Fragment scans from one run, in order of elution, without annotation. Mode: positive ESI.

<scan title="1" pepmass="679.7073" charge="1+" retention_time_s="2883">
<masses>340.3576 185.0769 184.0733</masses>
<heights>33 15 100</heights>
</scan>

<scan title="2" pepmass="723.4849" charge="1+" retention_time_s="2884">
<masses>664.4669 540.4745 476.3145 450.2973 375.9810 309.2773 186.0765 185.0770 184.0731 146.9814</masses>
<heights>28 82 10 10 4 6 6 15 100 14</heights>
</scan>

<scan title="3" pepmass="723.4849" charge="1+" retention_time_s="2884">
<masses>706.7617 705.6654 704.8328 665.8206 664.6650 625.7150 609.7740 540.6887 390.4745 184.1918</masses>
<heights>13 23 8 5 100 4 5 5 13 8</heights>
</scan>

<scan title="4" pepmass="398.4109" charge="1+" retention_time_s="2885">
<masses>380.3881 368.3882 356.3881 338.3777 300.3228 111.1164 97.1008</masses>
<heights>41 9 100 53 3 5 6</heights>
</scan>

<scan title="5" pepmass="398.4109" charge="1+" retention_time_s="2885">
<masses>383.3538 369.1396 368.3923 366.7145 328.3914 299.3517 283.3521 275.2579 255.2371 199.1380</masses>
<heights>13 15 100 16 23 73 14 20 25 13</heights>
</scan>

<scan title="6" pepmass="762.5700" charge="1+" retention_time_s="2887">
<masses>744.7864 704.7196 621.7297 603.7939 578.6290 577.7009 576.6930 575.7588 184.0967</masses>
<heights>5 17 37 4 4 100 15 15 14</heights>
</scan>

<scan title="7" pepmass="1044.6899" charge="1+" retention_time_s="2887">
<masses>1026.9055 882.8768 881.9598 720.8840 719.9944 718.8538 558.7153 557.7174 556.7925 540.7092</masses>
<heights>18 92 34 26 21 18 88 100 69 13</heights>
</scan>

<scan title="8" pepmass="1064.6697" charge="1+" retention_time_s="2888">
<masses>903.8958 902.9025</masses>
<heights>32 100</heights>
</scan>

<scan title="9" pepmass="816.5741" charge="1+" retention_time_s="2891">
<masses>799.9301 798.9165 782.9567 729.8041 675.7759 632.4457 631.7289 577.2614 385.3281 184.2210</masses>
<heights>19 68 8 14 11 12 100 7 7 16</heights>
</scan>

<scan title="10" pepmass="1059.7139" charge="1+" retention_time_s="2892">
<masses>1042.2910 1018.9615 1016.8562 940.7396 912.9121 898.9358 790.9564 764.7458 763.4642 498.4753</masses>
<heights>100 52 56 64 50 63 59 62 72 74</heights>
</scan>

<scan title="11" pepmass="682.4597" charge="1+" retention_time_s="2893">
<masses>665.7572 664.9469 663.8569 637.7574 636.9734 619.7327 541.6318 525.8440 497.7668 340.3182</masses>
<heights>100 81 29 47 19 70 51 17 18 56</heights>
</scan>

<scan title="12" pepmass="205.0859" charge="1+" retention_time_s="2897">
<masses>187.2001 177.1533 169.2073 163.1346 161.0727 150.1022 149.1879 135.1746 120.8981 110.9875</masses>
<heights>100 20 5 31 11 8 90 46 28 5</heights>
</scan>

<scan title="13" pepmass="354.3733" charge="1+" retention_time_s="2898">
<masses>175.1875 103.1377</masses>
<heights>68 100</heights>
</scan>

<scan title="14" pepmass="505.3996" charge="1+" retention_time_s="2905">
<masses>497.2365 488.5703 487.5878 469.7012 460.6664 459.7343 449.4684 445.6545 433.5131 431.6647</masses>
<heights>8 15 100 7 5 7 15 13 4 5</heights>
</scan>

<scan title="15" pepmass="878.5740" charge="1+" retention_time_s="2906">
<masses>862.0276 861.1215 851.0366 843.2869 820.8237 819.4969 794.0300 726.7561 679.7529 287.1861</masses>
<heights>52 100 33 34 39 45 81 41 33 40</heights>
</scan>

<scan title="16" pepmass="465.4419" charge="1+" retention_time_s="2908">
<masses>450.6585 449.7130 421.6582 410.3914 409.4753 137.1481 109.1445</masses>
<heights>4 4 5 4 100 10 4</heights>
</scan>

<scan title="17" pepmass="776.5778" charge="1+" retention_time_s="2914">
<masses>759.9027 758.8696 717.6781 716.6830 593.7334 591.7903 521.7045 390.4258 255.3099 184.1329</masses>
<heights>30 48 84 10 14 7 16 7 34 100</heights>
</scan>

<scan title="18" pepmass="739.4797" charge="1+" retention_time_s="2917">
<masses>723.7634 722.7920 721.9557 681.8262 680.7401 599.7902 500.4670 475.6982 377.3502 184.1895</masses>
<heights>20 100 35 35 33 96 35 38 77 67</heights>
</scan>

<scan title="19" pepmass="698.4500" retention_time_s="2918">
<masses>639.4564 515.4650 514.4587 385.4235 384.4208 362.2455 337.2733 311.2946 311.2590 184.0734</masses>
<heights>29 26 13 21 49 49 100 22 35 21</heights>
</scan>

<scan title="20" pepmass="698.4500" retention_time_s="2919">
<masses>682.2618 681.5441 680.0507 639.7651 638.6854 388.4203 362.3831</masses>
<heights>4 100 3 9 16 4 17</heights>
</scan>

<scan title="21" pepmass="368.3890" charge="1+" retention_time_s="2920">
<masses>336.3967 327.2552 290.3319 284.1559 283.1383 212.1331 178.1640 137.1737 135.1203 95.1114</masses>
<heights>100 16 7 6 13 5 5 14 13 18</heights>
</scan>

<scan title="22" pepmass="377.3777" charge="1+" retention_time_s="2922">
<masses>377.3832 167.1429 149.1324 137.1324 125.0961 123.1169 121.1012 109.1012 97.1013 95.0856</masses>
<heights>100 35 40 40 47 97 47 82 38 42</heights>
</scan>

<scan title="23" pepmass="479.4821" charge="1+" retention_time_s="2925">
<masses>179.1874 165.1951 153.1381 151.1582 139.1785 137.1378 125.1399 123.1602 111.1092 109.1504</masses>
<heights>41 54 25 100 31 37 51 56 42 58</heights>
</scan>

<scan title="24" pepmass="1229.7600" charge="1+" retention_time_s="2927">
<masses>1211.9867 1195.3247 1189.1281 1169.8446 1117.5848 1100.6747 1027.0833 706.9451 582.5299 331.3495</masses>
<heights>100 31 66 32 55 41 51 33 35 38</heights>
</scan>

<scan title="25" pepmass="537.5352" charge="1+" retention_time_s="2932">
<masses>416.0370 415.0362 360.0298 345.9752 300.0624 299.0619 282.0518 281.0512 167.0554 149.0449</masses>
<heights>61 14 16 15 100 75 47 40 17 67</heights>
</scan>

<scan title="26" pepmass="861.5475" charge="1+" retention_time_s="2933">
<masses>844.9360 843.8510 803.9194 730.8075 677.0201 605.6086 601.7556 555.4728 537.8120 519.7454</masses>
<heights>4 21 4 28 8 7 100 7 4 5</heights>
</scan>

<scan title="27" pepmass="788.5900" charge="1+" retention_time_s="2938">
<masses>770.9015 730.7399 603.7140 602.7205 601.7805 184.0727</masses>
<heights>6 15 100 15 9 23</heights>
</scan>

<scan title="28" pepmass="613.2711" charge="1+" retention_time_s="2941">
<masses>596.3091 594.8857 340.1198</masses>
<heights>100 6 14</heights>
</scan>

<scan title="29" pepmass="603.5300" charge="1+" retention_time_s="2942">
<masses>585.7970 547.5610 546.6631 545.5548 529.7610 528.7618 510.7796 320.6692 273.2699 134.9531</masses>
<heights>100 47 30 42 42 38 30 28 28 29</heights>
</scan>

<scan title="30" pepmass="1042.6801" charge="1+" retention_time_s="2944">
<masses>1024.9847 951.6083 880.8699 862.8854 861.9443 556.7585 538.6720 537.8046 536.7058 498.5666</masses>
<heights>100 21 11 11 6 12 10 6 9 5</heights>
</scan>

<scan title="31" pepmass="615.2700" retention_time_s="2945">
<masses>598.5652 596.4114 552.5433 503.7805 445.9530 405.2791 365.8095 240.9393 223.8346 174.9626</masses>
<heights>100 11 4 7 5 5 5 15 5 6</heights>
</scan>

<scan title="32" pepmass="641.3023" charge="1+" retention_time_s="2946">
<masses>624.7197 623.7778 622.6587 596.6954 595.7842 585.5378 583.6925 577.6789 541.7012 516.6509</masses>
<heights>23 42 29 25 9 100 14 8 12 33</heights>
</scan>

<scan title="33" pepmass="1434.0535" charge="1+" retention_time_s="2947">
<masses>1375.4020 913.8925 887.8580 744.8635 730.7446 718.7079 704.7322</masses>
<heights>5 5 6 14 100 14 90</heights>
</scan>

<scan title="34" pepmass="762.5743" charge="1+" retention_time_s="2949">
<masses>744.8522 704.7731 621.8661 577.7318 576.7369 575.7804 184.1757</masses>
<heights>7 32 5 100 17 12 17</heights>
</scan>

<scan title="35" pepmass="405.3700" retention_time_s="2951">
<masses>388.4776 386.8637 377.7247 369.7336 294.2140 123.1196 113.1375</masses>
<heights>6 15 4 10 100 3 4</heights>
</scan>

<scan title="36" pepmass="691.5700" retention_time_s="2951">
<masses>186.0775 185.0769 184.0732 124.9998</masses>
<heights>11 25 100 4</heights>
</scan>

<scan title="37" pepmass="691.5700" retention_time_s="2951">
<masses>673.7548 672.8023 186.0851 185.0876 184.1031</masses>
<heights>17 4 9 30 100</heights>
</scan>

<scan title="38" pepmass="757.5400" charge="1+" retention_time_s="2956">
<masses>339.2892 186.0772 185.0769 184.0732 155.0103</masses>
<heights>13 13 24 100 10</heights>
</scan>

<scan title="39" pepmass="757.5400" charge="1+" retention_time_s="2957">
<masses>740.7537 739.7749 683.8206 644.8080 616.8341 460.7918 419.3641 339.3971 185.1090 184.1065</masses>
<heights>9 81 12 5 8 5 14 100 12 20</heights>
</scan>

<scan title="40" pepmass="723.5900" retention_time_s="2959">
<masses>664.4688 540.4758 186.0773 185.0770 184.0732</masses>
<heights>11 9 10 25 100</heights>
</scan>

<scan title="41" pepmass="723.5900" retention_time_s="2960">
<masses>705.8000 704.8389 664.7634 186.1054 185.1213 184.1464</masses>
<heights>6 6 12 6 25 100</heights>
</scan>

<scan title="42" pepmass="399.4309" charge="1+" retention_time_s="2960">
<masses>380.6561 355.4045 300.1912 299.2422 255.2228 199.1200 129.1705</masses>
<heights>16 20 3 100 29 17 4</heights>
</scan>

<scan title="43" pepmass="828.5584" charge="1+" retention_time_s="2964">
<masses>811.9426 810.8663 794.9473 768.7699 743.8950 643.7756 574.5454 573.6374 476.5804 184.2254</masses>
<heights>8 100 15 31 14 23 16 9 17 22</heights>
</scan>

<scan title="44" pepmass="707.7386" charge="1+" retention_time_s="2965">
<masses>690.8014 663.6846 652.7074 645.7788 567.6440 523.7587 356.4035 186.2160 185.0293 184.0895</masses>
<heights>68 22 17 13 15 10 16 10 16 100</heights>
</scan>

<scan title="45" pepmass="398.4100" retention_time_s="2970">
<masses>382.2411 371.6619 328.4089 300.8278 299.8592 299.1338 285.2229 281.3183 204.1537 115.0901</masses>
<heights>22 41 31 9 19 100 13 12 9 11</heights>
</scan>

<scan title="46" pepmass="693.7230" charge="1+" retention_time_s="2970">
<masses>354.3728 340.3568 185.0768 184.0732 146.9816</masses>
<heights>13 3 16 100 4</heights>
</scan>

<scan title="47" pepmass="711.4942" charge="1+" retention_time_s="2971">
<masses>652.4666 580.6343 528.4745 340.3210 186.0771 185.0771 184.0732 146.9817 134.9812 105.0697</masses>
<heights>51 6 100 8 5 10 40 16 4 5</heights>
</scan>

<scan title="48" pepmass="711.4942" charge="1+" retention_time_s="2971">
<masses>694.5275 693.8481 692.9457 666.5952 655.5393 652.6281 598.7036 569.7716 390.4607 184.1213</masses>
<heights>28 18 11 5 6 100 9 5 5 5</heights>
</scan>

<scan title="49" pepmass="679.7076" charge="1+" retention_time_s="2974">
<masses>340.3572 185.0768 184.0732</masses>
<heights>100 14 77</heights>
</scan>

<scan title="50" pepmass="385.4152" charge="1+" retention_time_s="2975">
<masses>366.4095 340.3560 330.9416 213.2402 212.2366 128.1414 109.0650 103.0751 97.0650 94.9325</masses>
<heights>18 55 15 42 100 18 27 28 21 14</heights>
</scan>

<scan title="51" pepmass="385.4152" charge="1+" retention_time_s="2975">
<masses>368.6507 366.6521 354.7041 343.7141 341.6745 294.0030 245.2678 241.2393 171.1778 133.1231</masses>
<heights>37 100 41 13 80 17 43 38 21 24</heights>
</scan>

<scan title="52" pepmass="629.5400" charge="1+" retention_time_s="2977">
<masses>612.4721 611.7139 555.7141 346.3898 345.4113 341.3897 339.4157 266.3253 265.3298 177.2063</masses>
<heights>32 56 21 100 46 42 48 34 44 26</heights>
</scan>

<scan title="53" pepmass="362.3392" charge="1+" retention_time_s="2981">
<masses>362.3394 344.3302 244.0863 237.8687 225.9797 197.0566 153.9679 106.9123 95.0855</masses>
<heights>100 7 3 2 2 3 3 4 4</heights>
</scan>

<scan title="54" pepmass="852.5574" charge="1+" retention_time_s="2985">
<masses>835.7629 834.7407 793.7684 792.7247 775.8235 750.7192 598.4754 341.2974 306.1130 184.1314</masses>
<heights>11 100 13 25 11 35 20 10 15 27</heights>
</scan>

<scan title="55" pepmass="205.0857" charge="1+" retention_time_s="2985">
<masses>163.1209 149.0999 148.1847 130.0833 117.1314 109.1268 105.1000 104.0366</masses>
<heights>20 100 4 12 8 10 8 3</heights>
</scan>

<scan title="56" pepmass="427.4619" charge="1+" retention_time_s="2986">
<masses>410.4870 409.4846 315.2894 301.2893 297.2045 287.3484 269.2379 217.2212 185.1412 129.1242</masses>
<heights>20 41 100 5 23 20 78 4 55 6</heights>
</scan>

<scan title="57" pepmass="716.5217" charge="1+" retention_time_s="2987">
<masses>699.7651 698.7841 657.6523 656.6202 655.6608 575.7719 532.6158 353.3800 184.1167</masses>
<heights>3 5 9 24 5 10 3 6 100</heights>
</scan>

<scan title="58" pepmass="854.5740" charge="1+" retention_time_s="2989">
<masses>837.8541 836.8046 821.8038 818.9357 796.9301 767.8848 669.9189 599.6312 577.7950 544.3409</masses>
<heights>19 100 17 19 18 15 28 18 16 16</heights>
</scan>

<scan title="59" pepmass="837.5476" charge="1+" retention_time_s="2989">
<masses>752.5206 693.4425 569.4544 547.4759 424.7306 228.2030 227.2007 185.0770 184.0732 146.9813</masses>
<heights>19 24 32 13 8 16 39 9 100 25</heights>
</scan>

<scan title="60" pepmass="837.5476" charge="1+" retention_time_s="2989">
<masses>819.8868 805.8479 778.4460 752.7333 706.7570 652.7395 581.5593 577.7101 499.5196 227.2396</masses>
<heights>13 10 9 100 7 27 5 4 5 11</heights>
</scan>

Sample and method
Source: Homo sapiens
Acquired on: LTQ Orbitrap Velos
Treatment: mock infection
Method: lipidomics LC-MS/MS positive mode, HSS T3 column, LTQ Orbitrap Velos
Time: 24 h
Material: primary human airway epithelial cells
Study: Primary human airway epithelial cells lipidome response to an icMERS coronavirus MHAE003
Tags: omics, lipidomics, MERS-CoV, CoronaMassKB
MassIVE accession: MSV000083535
